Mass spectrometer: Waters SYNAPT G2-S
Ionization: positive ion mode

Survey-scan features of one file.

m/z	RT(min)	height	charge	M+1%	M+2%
229.143	22.33	3.3e2	-	-	-
195.122	22.38	3.6e2	-	-	-
177.127	22.39	3.5e2	-	-	-
192.137	22.40	3.2e2	-	-	-
217.104	22.41	3.9e2	-	-	-
235.169	22.41	3.6e2	-	-	-
357.212	22.46	3.2e2	-	-	-
178.123	22.47	3.3e2	-	-	-
193.146	22.47	3.4e2	-	-	-
123.080	22.48	4.7e2	-	-	-
279.092	22.50	5.0e2	-	-	-
199.180	22.51	3.6e2	-	-	-
235.169	22.52	4.8e2	-	-	-
195.183	22.52	3.6e2	-	-	-
101.009	22.55	3.4e2	-	-	-
214.918	22.55	3.2e2	-	-	-
217.104	22.55	3.6e2	-	-	-
236.166	22.56	4.5e2	-	-	-
435.247	22.59	3.1e2	-	-	-
192.138	22.60	5.6e2	-	-	-
233.079	22.60	6.1e2	-	-	-
194.117	22.61	3.4e2	-	-	-
195.137	22.62	3.8e2	-	-	-
198.940	22.63	4.9e2	-	-	-
696.431	22.64	6.7e2	1	57	-
235.168	22.64	5.2e2	-	-	-
68.982	22.64	4.0e2	-	-	-
149.024	22.64	5.7e2	-	-	-
149.022	22.65	4.4e2	-	-	-
137.096	22.65	3.2e2	-	-	-
195.140	22.66	4.4e2	-	-	-
199.179	22.68	4.8e2	-	-	-
217.107	22.68	3.2e2	-	-	-
161.096	22.68	3.9e2	-	-	-
235.168	22.69	5.0e2	-	-	-
195.185	22.69	4.0e2	-	-	-
192.139	22.73	4.3e2	-	-	-
217.104	22.73	4.1e2	-	-	-
149.023	22.74	6.1e2	-	-	-
279.092	22.74	3.4e2	-	-	-
576.320	22.75	3.8e2	-	-	-
177.127	22.75	4.5e2	-	-	-
236.168	22.77	4.7e2	-	-	-
229.142	22.77	3.2e2	-	-	-
209.152	22.78	3.3e2	-	-	-
195.138	22.78	3.2e2	-	-	-
173.081	22.79	3.3e2	-	-	-
226.178	22.82	6.3e2	-	-	-
84.960	22.82	8.5e2	-	-	-
194.119	22.82	3.4e2	-	-	-
237.195	22.83	3.2e2	-	-	-
237.198	22.85	3.7e2	-	-	-
135.081	22.88	3.2e2	-	-	-
161.095	22.89	5.1e2	-	-	-
149.024	22.90	7.2e2	-	-	-
198.940	22.90	6.4e2	-	-	-
236.167	22.90	5.3e2	-	-	-
235.168	22.91	4.2e2	-	-	-
229.141	22.91	3.5e2	-	-	-
233.079	22.91	4.4e2	-	-	-
295.153	22.92	3.5e2	-	-	-
194.117	22.94	3.7e2	-	-	-
357.211	22.94	3.5e2	-	-	-
177.127	22.94	4.1e2	-	-	-
159.081	22.96	4.8e2	-	-	-
149.023	22.97	8.5e2	-	-	-
110.009	22.97	5.0e2	-	-	-
161.096	22.97	4.2e2	-	-	-
214.916	22.98	3.5e2	-	-	-
84.960	23.00	6.7e2	-	-	-
149.059	23.00	3.5e2	-	-	-
279.094	23.00	3.2e2	-	-	-
194.157	23.02	5.2e2	-	-	-
660.335	23.02	4.4e2	-	-	-
279.092	23.02	5.6e2	-	-	-
715.720	23.02	4.2e2	-	-	-
235.166	23.06	3.4e2	-	-	-
236.170	23.07	4.8e2	-	-	-
660.340	23.07	3.8e2	-	-	-
248.161	23.09	4.1e2	-	-	-
173.080	23.09	3.4e2	-	-	-
149.023	23.10	9.0e2	-	-	-
236.167	23.11	5.3e2	-	-	-
235.170	23.11	3.7e2	-	-	-
217.106	23.12	3.7e2	-	-	-
134.117	23.12	3.3e2	-	-	-
161.096	23.13	4.2e2	-	-	-
198.940	23.13	3.2e2	-	-	-
84.960	23.17	9.7e2	-	-	-
149.023	23.17	5.4e2	-	-	-
235.169	23.18	4.7e2	-	-	-
233.077	23.18	3.3e2	-	-	-
236.169	23.18	5.8e2	-	-	-
149.060	23.18	3.5e2	-	-	-
171.149	23.19	6.2e2	-	-	-
226.182	23.21	5.2e2	-	-	-
169.133	23.22	3.4e2	-	-	-
233.079	23.23	4.2e2	-	-	-
236.165	23.25	4.2e2	-	-	-
740.462	23.28	4.8e2	1	55	-
198.940	23.28	4.5e2	-	-	-
110.009	23.29	5.3e2	-	-	-
357.211	23.29	3.1e2	-	-	-
214.917	23.30	3.6e2	-	-	-
252.122	23.31	3.3e2	-	-	-
173.078	23.31	3.2e2	-	-	-
149.023	23.32	7.6e2	-	-	-
133.086	23.32	4.0e2	-	-	-
236.165	23.32	3.8e2	-	-	-
123.080	23.33	4.1e2	-	-	-
413.264	23.33	4.0e2	-	-	-
101.009	23.34	3.2e2	-	-	-
248.162	23.35	4.1e2	-	-	-
217.105	23.35	3.5e2	-	-	-
177.127	23.35	4.1e2	-	-	-
134.118	23.35	3.1e2	-	-	-
295.152	23.37	3.2e2	-	-	-
171.149	23.39	5.9e2	-	-	-
68.982	23.39	3.7e2	-	-	-
226.180	23.41	8.7e2	-	-	-
199.179	23.42	3.6e2	-	-	-
217.105	23.44	3.5e2	-	-	-
255.121	23.46	4.1e2	-	-	-
194.119	23.46	3.6e2	-	-	-
161.095	23.46	3.4e2	-	-	-
173.079	23.48	3.2e2	-	-	-
620.348	23.49	4.6e2	-	-	-
479.272	23.53	3.2e2	-	-	-
233.078	23.53	3.2e2	-	-	-
171.150	23.55	4.8e2	-	-	-
152.107	23.55	3.3e2	-	-	-
255.120	23.56	4.2e2	-	-	-
177.127	23.56	4.3e2	-	-	-
248.161	23.57	4.3e2	-	-	-
169.134	23.58	3.3e2	-	-	-
279.091	23.59	4.2e2	-	-	-
149.023	23.60	7.3e2	-	-	-
279.094	23.60	5.8e2	-	-	-
675.040	23.60	3.5e2	-	-	-
198.940	23.61	3.9e2	-	-	-
215.124	23.62	3.2e2	-	-	-
235.169	23.64	5.5e2	-	-	-
357.211	23.64	3.2e2	-	-	-
217.105	23.65	4.1e2	-	-	-
233.079	23.66	3.4e2	-	-	-
169.133	23.67	3.2e2	-	-	-
248.163	23.67	4.6e2	-	-	-
173.078	23.68	3.2e2	-	-	-
110.009	23.69	4.0e2	-	-	-
123.080	23.69	5.5e2	-	-	-
235.169	23.69	6.1e2	-	-	-
279.090	23.70	4.6e2	-	-	-
173.079	23.72	4.6e2	-	-	-
161.096	23.75	4.3e2	-	-	-
194.120	23.76	3.8e2	-	-	-
357.210	23.76	3.2e2	-	-	-
704.363	23.76	4.8e2	-	-	-
101.008	23.78	3.1e2	-	-	-
104.070	23.79	3.1e2	-	-	-
704.366	23.80	6.0e2	-	-	-
133.086	23.81	3.5e2	-	-	-
149.023	23.81	9.6e2	-	-	-
194.118	23.83	3.6e2	-	-	-
236.167	23.84	7.0e2	-	-	-
177.127	23.85	4.8e2	-	-	-
293.134	23.86	3.2e2	-	-	-
149.059	23.86	3.5e2	-	-	-
286.239	23.87	3.2e2	-	-	-
784.485	23.88	4.2e2	-	-	-
384.231	23.88	4.0e2	-	-	-
384.235	23.89	3.4e2	-	-	-
226.181	23.90	4.4e2	-	-	-
214.916	23.91	3.7e2	-	-	-
101.008	23.92	3.8e2	-	-	-
198.939	23.93	3.4e2	-	-	-
233.161	23.93	4.5e2	-	-	-
110.008	23.94	4.2e2	-	-	-
236.168	23.95	6.7e2	-	-	-
149.023	23.97	9.6e2	-	-	-
149.060	23.99	3.3e2	-	-	-
110.010	24.00	3.2e2	-	-	-
279.091	24.01	6.0e2	-	-	-
413.263	24.02	3.5e2	-	-	-
123.054	24.03	3.6e2	-	-	-
279.093	24.04	5.8e2	-	-	-
236.166	24.04	6.3e2	-	-	-
177.127	24.04	5.1e2	-	-	-
158.096	24.04	3.2e2	-	-	-
233.163	24.05	5.3e2	1	25	-
209.190	24.05	3.2e2	-	-	-
226.181	24.06	4.3e2	-	-	-
235.169	24.06	5.3e2	-	-	-
194.116	24.06	3.2e2	-	-	-
173.079	24.07	3.9e2	-	-	-
104.071	24.07	3.4e2	-	-	-
198.939	24.08	4.2e2	-	-	-
217.103	24.09	3.7e2	-	-	-
247.175	24.10	3.4e2	-	-	-
401.235	24.10	3.2e2	-	-	-
236.169	24.11	4.5e2	-	-	-
